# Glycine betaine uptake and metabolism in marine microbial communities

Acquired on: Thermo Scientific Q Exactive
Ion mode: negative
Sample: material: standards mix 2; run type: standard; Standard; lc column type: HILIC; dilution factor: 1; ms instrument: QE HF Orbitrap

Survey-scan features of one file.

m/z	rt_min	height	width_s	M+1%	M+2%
66.9580	0.05	1.4e5	5	-	-
87.0076	0.08	8.4e5	6	-	-
171.0669	0.08	7.4e5	6	-	-
85.0283	0.08	7.1e5	10	-	-
159.0668	0.08	6.7e5	6	-	-
100.0392	0.08	5.7e5	14	-	-
96.0079	0.08	4.9e5	19	-	-
71.0127	0.08	4.7e5	6	-	-
115.0024	0.08	4.6e5	4	-	-
84.9895	0.08	4.5e5	4	-	-
72.9919	0.08	3.8e5	21	-	-
74.0235	0.08	3.5e5	12	-	-
99.0076	0.08	2.4e5	4	-	-
129.0183	0.08	2.2e5	6	-	-
129.0547	0.08	2.1e5	4	-	-
173.0822	0.08	2.1e5	5	-	-
194.9881	0.08	1.7e5	4	-	-
89.0232	0.08	1.7e5	5	-	-
127.0391	0.08	1.5e5	3	-	-
113.0232	0.08	1.5e5	4	-	-
134.8937	0.12	7.4e5	4	-	-
100.0005	0.12	5.6e5	6	-	-
99.0051	0.12	3.1e5	4	-	-
60.0161	0.12	3.0e5	7	-	-
116.0342	0.12	1.9e5	4	-	-
128.0343	0.12	1.6e5	6	-	-
87.0439	0.14	6.3e5	15	-	-
112.9845	0.14	6.1e5	11	-	-
101.0233	0.14	3.5e5	12	-	-
802.7419	0.14	2.1e5	13	-	-
640.7812	0.14	2.1e5	10	-	-
840.6993	0.15	2.4e5	12	-	-
568.8337	0.15	2.0e5	7	-	-
344.9793	0.15	1.7e5	5	-	-
144.9908	0.15	1.4e5	9	-	-
280.9834	0.15	1.4e5	7	-	-
160.9486	0.17	1.8e5	11	-	-
734.7362	0.17	1.6e5	8	-	-
184.0069	0.18	4.3e5	9	-	-
114.0186	0.18	3.0e5	13	-	-
